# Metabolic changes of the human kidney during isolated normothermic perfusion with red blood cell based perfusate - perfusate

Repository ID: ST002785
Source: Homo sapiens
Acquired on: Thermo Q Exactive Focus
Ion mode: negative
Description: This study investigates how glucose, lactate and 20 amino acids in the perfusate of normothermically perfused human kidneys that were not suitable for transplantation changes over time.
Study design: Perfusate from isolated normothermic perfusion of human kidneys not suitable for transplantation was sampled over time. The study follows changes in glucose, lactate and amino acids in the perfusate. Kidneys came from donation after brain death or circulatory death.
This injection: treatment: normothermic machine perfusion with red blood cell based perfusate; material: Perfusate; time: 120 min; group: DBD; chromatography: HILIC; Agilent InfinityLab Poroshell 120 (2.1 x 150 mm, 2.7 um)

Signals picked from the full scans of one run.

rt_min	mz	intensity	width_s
19.31	76.970	1.0e5	6
19.31	119.000	4.4e4	3
19.31	270.062	4.3e4	53
19.32	125.900	4.1e4	7
19.32	290.078	3.6e4	50
19.33	119.069	4.8e4	6
19.33	292.086	1.1e5	56
19.33	119.070	3.7e4	4
19.34	158.952	7.8e4	50
19.35	76.970	1.1e5	12
19.35	78.959	2.8e4	4
19.36	79.956	3.4e4	7
19.36	236.929	6.8e4	58
19.40	119.001	4.8e4	5
19.41	273.883	1.7e5	198
19.41	188.059	4.7e4	104
19.43	79.956	3.2e4	5
19.46	119.070	4.2e4	4
19.46	232.979	1.4e5	147
19.47	111.000	6.0e4	349
19.48	167.057	1.8e5	348
19.49	125.900	4.4e4	7
19.51	125.900	4.1e4	11
19.51	79.956	3.3e4	8
19.51	167.053	2.8e4	2
19.52	132.030	3.0e4	66
19.54	272.063	1.1e5	109
19.55	123.902	1.2e5	285
19.55	288.082	1.1e5	106
19.55	122.025	3.1e4	52
19.56	248.988	2.9e4	17
19.57	79.956	3.1e4	6
19.60	119.001	3.9e4	2
19.60	125.900	3.9e4	5
19.60	290.107	4.3e4	43
19.60	174.986	3.3e4	90
19.61	186.077	8.6e4	122
19.63	76.970	1.2e5	7
19.64	436.059	1.0e5	166
19.68	125.900	4.3e4	14
19.69	76.970	1.1e5	6
19.69	96.977	1.4e5	45
19.70	140.986	6.8e4	36
19.70	222.968	2.8e4	71
19.71	79.956	3.2e4	7
19.71	187.072	3.0e4	55
19.71	220.971	6.7e4	76
19.72	348.934	3.6e4	66
19.73	368.081	1.2e5	152
19.76	79.956	3.4e4	7
19.78	96.977	1.4e5	7
19.79	147.946	4.8e4	256
19.83	137.035	3.4e4	171
19.84	615.174	8.2e4	101
19.85	119.000	4.3e4	11
19.86	125.900	4.4e4	5
19.86	118.999	3.6e4	4
19.87	76.970	1.2e5	6
19.89	119.070	3.7e4	14
19.94	125.900	3.9e4	6
19.95	76.970	1.1e5	3
19.96	364.055	9.3e4	202
19.98	96.977	1.4e5	10
19.99	76.970	1.2e5	5
19.99	292.115	3.8e4	66
20.00	229.119	6.4e4	91
20.00	79.956	2.8e4	2
20.02	125.900	3.8e4	4
20.04	79.956	3.2e4	4
20.05	168.050	1.6e5	283
20.06	249.986	3.7e4	69
20.07	95.980	2.4e5	296
20.07	76.970	1.3e5	9
20.09	125.900	4.9e4	8
20.14	209.041	2.8e4	57
20.15	304.078	4.9e4	92
20.15	232.924	3.5e4	100
20.19	237.950	1.3e5	94
20.20	96.977	1.6e5	13
20.20	557.150	4.4e4	121
20.20	119.070	3.8e4	10
20.21	208.934	2.1e5	111
20.21	154.947	1.2e5	156
20.21	236.953	1.0e5	106
20.21	556.155	6.6e4	147
20.21	157.976	5.8e4	218
20.22	151.026	1.1e5	129
20.22	210.931	9.2e4	105
20.22	118.999	4.0e4	8
20.24	76.970	1.4e5	4
20.24	79.956	3.1e4	9
20.26	248.989	4.1e4	53
20.29	173.957	1.0e5	163
20.30	577.135	3.3e4	107
20.31	214.022	3.5e4	96
20.37	125.900	3.8e4	2
20.39	79.956	2.9e4	3
20.39	555.154	2.4e5	150
20.39	244.961	7.6e4	219
20.40	119.000	3.6e4	16
